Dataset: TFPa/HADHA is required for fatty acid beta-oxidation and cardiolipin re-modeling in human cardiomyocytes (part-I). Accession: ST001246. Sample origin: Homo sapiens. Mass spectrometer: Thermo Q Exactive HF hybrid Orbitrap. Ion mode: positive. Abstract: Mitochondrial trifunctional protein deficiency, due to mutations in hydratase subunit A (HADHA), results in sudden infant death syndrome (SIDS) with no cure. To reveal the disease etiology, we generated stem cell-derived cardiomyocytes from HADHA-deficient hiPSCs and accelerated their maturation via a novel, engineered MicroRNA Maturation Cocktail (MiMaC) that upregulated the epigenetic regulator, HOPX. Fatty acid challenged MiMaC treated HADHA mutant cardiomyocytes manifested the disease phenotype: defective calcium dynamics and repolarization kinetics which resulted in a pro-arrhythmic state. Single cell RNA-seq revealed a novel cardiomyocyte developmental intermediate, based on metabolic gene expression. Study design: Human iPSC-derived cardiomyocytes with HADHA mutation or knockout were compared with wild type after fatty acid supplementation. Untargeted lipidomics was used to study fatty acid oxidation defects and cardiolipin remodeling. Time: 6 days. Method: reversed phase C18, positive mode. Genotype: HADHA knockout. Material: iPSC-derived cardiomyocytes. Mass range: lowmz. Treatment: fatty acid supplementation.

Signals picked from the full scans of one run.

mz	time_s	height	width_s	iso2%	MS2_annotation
324.2168	380	4.4e6	28	3	C18H30NO4+
748.6213	381	2.1e7	4	12	C42H87NO7P+
780.5900	382	1.1e7	5	14
840.6476	382	5.0e6	4	-
802.5720	383	3.0e6	5	-
754.5743	383	6.0e6	5	-	C43H80NO7P [M+H]+
567.5732	383	3.4e6	5	-
774.6364	383	3.2e6	7	12	PC O-36:1, C44H88NO7P [M+H]+
652.6714	384	1.1e7	4	11
666.6871	384	4.6e6	4	12
565.5666	384	4.2e7	5	-	C36H73N2O2+
587.5484	384	3.9e6	4	10
610.6252	384	3.7e6	4	-
301.1410	387	6.6e6	15	-
704.5591	387	3.5e6	5	-	PE O-34:1, C39H78NO7P [M+H]+
149.0233	388	2.4e7	7	-	C8H5O3+
813.6845	392	2.7e8	4	15	C47H94N2O6P+
835.6658	392	2.1e7	6	15	C47H93N2NaO6P+
730.5744	392	1.9e7	4	10	C41H80NO7P [M+H]+
798.6006	392	9.0e6	4	15	PE 40:3, C45H84NO8P [M+H]+
203.4174	392	2.9e6	4	-
787.6687	394	6.3e7	5	13
809.6508	396	6.9e6	4	13
816.6474	396	4.7e6	5	14	PC 38:1, C46H90NO8P [M+H]+
548.5038	399	3.4e7	4	8	C35H66NO3+
576.5355	399	3.3e6	5	9
149.0233	401	2.6e7	11	-	C8H5O3+
149.0233	403	2.2e7	8	-	C8H5O3+
591.4958	404	7.4e6	4	-
586.5404	404	4.1e6	4	-	DG 32:0, C35H68O5 [M+NH4]+
662.5719	407	1.9e7	4	11	DG 38:4, C41H72O5 [M+NH4]+
667.5272	407	1.7e7	4	11
612.5561	407	1.4e7	4	10	DG 34:1, C37H70O5 [M+NH4]+
617.5114	407	1.3e7	4	9	C37H70NaO5+
638.5718	411	5.6e6	5	-	DG 36:2, C39H72O5 [M+NH4]+
643.5272	411	4.9e6	4	10
163.1328	411	3.3e6	40	-
594.5819	411	3.8e6	4	9
149.0233	412	2.7e7	6	1	C8H5O3+
782.6057	412	6.3e6	4	13	C45H84NO7P [M+H]+
668.5951	415	3.0e6	5	11
646.6131	416	3.3e6	5	11	Cer 42:3;O2, C42H79NO3 [M+H]+
149.0233	418	2.3e7	3	-	C8H5O3+
593.5980	424	2.5e7	5	8
680.7030	424	6.9e6	4	-
615.5799	424	5.0e6	5	10
694.7187	424	2.8e6	4	14
163.1328	425	3.3e6	29	-
158.0270	428	9.0e6	130	-
141.0004	428	3.1e6	46	-
815.7003	434	2.2e7	5	16	C47H96N2O6P+
837.6820	434	6.5e6	4	15
149.0233	436	2.4e7	18	-	C8H5O3+
149.0233	439	2.3e7	4	-	C8H5O3+
149.0233	446	2.5e7	9	-	C8H5O3+
163.1328	447	3.1e6	3	-
647.4588	448	6.1e6	5	11
648.6289	449	1.9e7	4	12	Cer 42:2;O2, C42H81NO3 [M+H]+
670.6108	449	1.3e7	4	12
630.6182	449	4.9e6	4	-	C42H80NO2+
622.6132	450	6.0e6	5	10	Cer 40:1;O2, C40H79NO3 [M+H]+
644.5952	450	3.9e6	5	-
163.1328	450	3.2e6	3	-
149.0233	453	2.7e7	3	-	C8H5O3+
163.1328	457	3.2e6	8	-
163.1328	462	3.3e6	3	-
149.0234	462	2.5e7	3	-	C8H5O3+
149.0234	465	2.6e7	5	-	C8H5O3+
269.2264	465	2.0e7	6	2
163.1328	470	3.3e6	42	-
149.0234	474	2.4e7	6	-	C8H5O3+
149.0234	480	2.6e7	7	-	C8H5O3+
149.0234	483	2.6e7	7	-	C8H5O3+
158.0270	483	8.6e6	4	-
672.6267	488	4.9e6	5	13
650.6447	489	4.9e6	4	12	Cer 42:1;O2, C42H83NO3 [M+H]+
131.1624	489	2.8e6	8	-
149.0234	492	2.6e7	4	-	C8H5O3+
149.0234	496	2.5e7	4	-	C8H5O3+
149.0234	499	2.5e7	3	-	C8H5O3+
131.1624	499	2.8e6	7	-
413.2662	501	3.4e6	77	-
149.0234	503	2.5e7	6	-	C8H5O3+
301.1410	504	1.5e7	78	-
269.2264	505	4.5e6	5	3
163.1328	508	3.3e6	6	-
149.0234	508	2.7e7	7	-	C8H5O3+
131.1624	511	3.0e6	9	-
149.0233	515	2.6e7	5	-	C8H5O3+
163.1328	518	3.2e6	7	-
149.0233	522	2.7e7	6	-	C8H5O3+
131.1624	525	2.8e6	10	-
163.1328	530	3.3e6	13	-
131.1623	530	2.9e6	5	-
882.7335	531	1.5e7	4	22
599.5034	532	8.4e6	6	11
149.0234	533	3.1e7	9	-	C8H5O3+
149.0234	536	2.9e7	3	-	C8H5O3+
149.0234	539	3.2e7	3	-	C8H5O3+
149.0234	541	3.2e7	6	-	C8H5O3+
